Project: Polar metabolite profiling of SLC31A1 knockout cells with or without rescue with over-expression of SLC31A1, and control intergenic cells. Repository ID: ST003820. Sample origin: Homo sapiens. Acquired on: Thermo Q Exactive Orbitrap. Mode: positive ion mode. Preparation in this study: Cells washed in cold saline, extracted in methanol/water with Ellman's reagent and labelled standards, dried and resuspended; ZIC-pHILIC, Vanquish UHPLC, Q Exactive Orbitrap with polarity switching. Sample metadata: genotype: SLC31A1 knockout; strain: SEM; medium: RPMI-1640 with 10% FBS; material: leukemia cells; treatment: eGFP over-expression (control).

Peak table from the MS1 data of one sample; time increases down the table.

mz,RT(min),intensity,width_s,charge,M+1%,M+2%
776.556,1.75,1.9e6,32,-,-,-
742.537,1.75,1.9e6,24,1,39,-
90.066,1.75,1.9e6,22,-,-,-
740.522,1.75,1.8e6,22,-,-,-
84.283,1.75,1.7e6,22,-,-,-
721.592,1.75,1.7e6,9,-,-,-
81.506,1.75,1.6e6,21,-,-,-
824.615,1.75,1.6e6,21,1,50,-
605.550,1.75,1.4e6,22,-,-,-
775.640,1.75,1.2e6,21,-,-,-
81.504,1.75,1.2e6,19,-,-,-
87.176,1.75,1.1e6,17,-,-,-
378.249,1.75,1.0e6,17,-,-,-
458.348,1.75,1.0e6,19,-,-,-
90.178,1.75,1.0e6,22,-,-,-
321.243,1.75,9.1e5,8,-,-,-
78.504,1.75,8.7e5,19,-,-,-
728.558,1.75,8.3e5,17,-,-,-
81.618,1.75,8.1e5,16,-,-,-
369.352,1.75,8.1e5,16,-,-,-
89.952,1.75,7.9e5,21,-,-,-
90.176,1.75,7.8e5,21,-,-,-
824.650,1.75,7.6e5,14,-,-,-
714.543,1.75,7.3e5,13,-,-,-
87.174,1.75,7.1e5,16,-,-,-
907.608,1.75,7.1e5,17,-,-,-
140.011,1.75,6.9e5,11,-,-,-
327.195,1.75,6.6e5,9,-,-,-
92.731,1.75,5.6e5,17,-,-,-
277.180,1.75,5.3e5,19,-,-,-
150.026,1.75,5.0e5,13,-,-,-
83.063,1.75,4.9e5,14,-,-,-
262.144,1.75,4.8e5,11,-,-,-
83.062,1.75,4.7e5,11,-,-,-
92.843,1.75,4.7e5,16,-,-,-
82.727,1.75,4.6e5,16,-,-,-
87.846,1.75,4.5e5,13,-,-,-
85.841,1.75,4.5e5,19,-,-,-
82.954,1.75,3.4e5,10,-,-,-
78.174,1.77,2.3e6,21,-,-,-
664.528,1.77,2.2e6,19,1,31,-
87.622,1.77,2.0e6,24,-,-,-
692.558,1.77,1.9e6,19,1,51,-
87.735,1.77,1.9e6,22,-,-,-
399.250,1.77,1.7e6,13,-,-,-
78.173,1.77,1.7e6,19,-,-,-
760.657,1.77,1.5e6,17,-,-,-
712.527,1.77,1.4e6,21,1,52,-
780.589,1.77,1.4e6,38,-,-,-
842.662,1.77,1.4e6,29,1,53,-
821.624,1.77,1.4e6,22,-,-,-
692.523,1.77,1.3e6,19,-,-,-
785.653,1.77,1.2e6,14,-,-,-
728.522,1.77,1.2e6,16,1,71,-
275.112,1.77,1.2e6,14,-,-,-
87.733,1.77,1.1e6,25,-,-,-
305.174,1.77,1.0e6,16,-,-,-
764.559,1.77,1.0e6,21,-,-,-
738.543,1.77,9.9e5,24,1,56,-
78.286,1.77,9.7e5,21,-,-,-
406.243,1.77,9.4e5,19,-,-,-
702.539,1.77,9.1e5,24,-,-,-
729.591,1.77,8.6e5,19,-,-,-
87.621,1.77,7.7e5,19,-,-,-
866.661,1.77,7.6e5,27,1,46,-
84.730,1.77,7.4e5,19,-,-,-
78.284,1.77,7.0e5,17,-,-,-
241.143,1.77,6.9e5,16,-,-,-
87.063,1.77,6.2e5,16,-,-,-
78.502,1.77,5.8e5,19,-,-,-
92.620,1.77,4.9e5,16,-,-,-
86.066,1.77,4.4e5,19,-,-,-
85.393,1.77,4.4e5,19,-,-,-
125.000,1.80,2.5e6,22,-,-,-
689.559,1.80,2.2e6,19,-,-,-
442.037,1.80,1.9e6,11,-,-,-
392.254,1.80,1.2e6,17,-,-,-
275.128,1.80,1.2e6,14,-,-,-
98.984,1.80,9.0e5,22,-,-,-
303.232,1.80,8.6e5,11,-,-,-
329.005,1.80,7.5e5,14,-,-,-
468.975,1.80,6.7e5,11,-,-,-
409.281,1.80,6.3e5,9,-,-,-
267.172,1.80,5.1e5,6,-,-,-
81.169,1.80,4.2e5,16,-,-,-
470.069,1.82,2.2e6,14,-,-,-
717.591,1.82,1.8e6,21,-,-,-
243.183,1.82,1.6e6,14,2,29,-
811.668,1.82,1.6e6,29,-,-,-
432.238,1.82,1.2e6,11,-,-,-
318.191,1.82,8.8e5,13,-,-,-
389.215,1.82,7.2e5,16,-,-,-
731.578,1.82,4.8e5,14,-,-,-
137.082,1.85,2.2e6,8,-,-,-
448.328,1.85,1.6e6,11,-,-,-
415.211,1.85,1.6e6,19,1,45,-
815.695,1.85,1.5e6,32,-,-,-
269.138,1.85,1.4e6,16,-,-,-
299.162,1.85,1.4e6,8,-,-,-
302.171,1.85,1.4e6,13,-,-,-
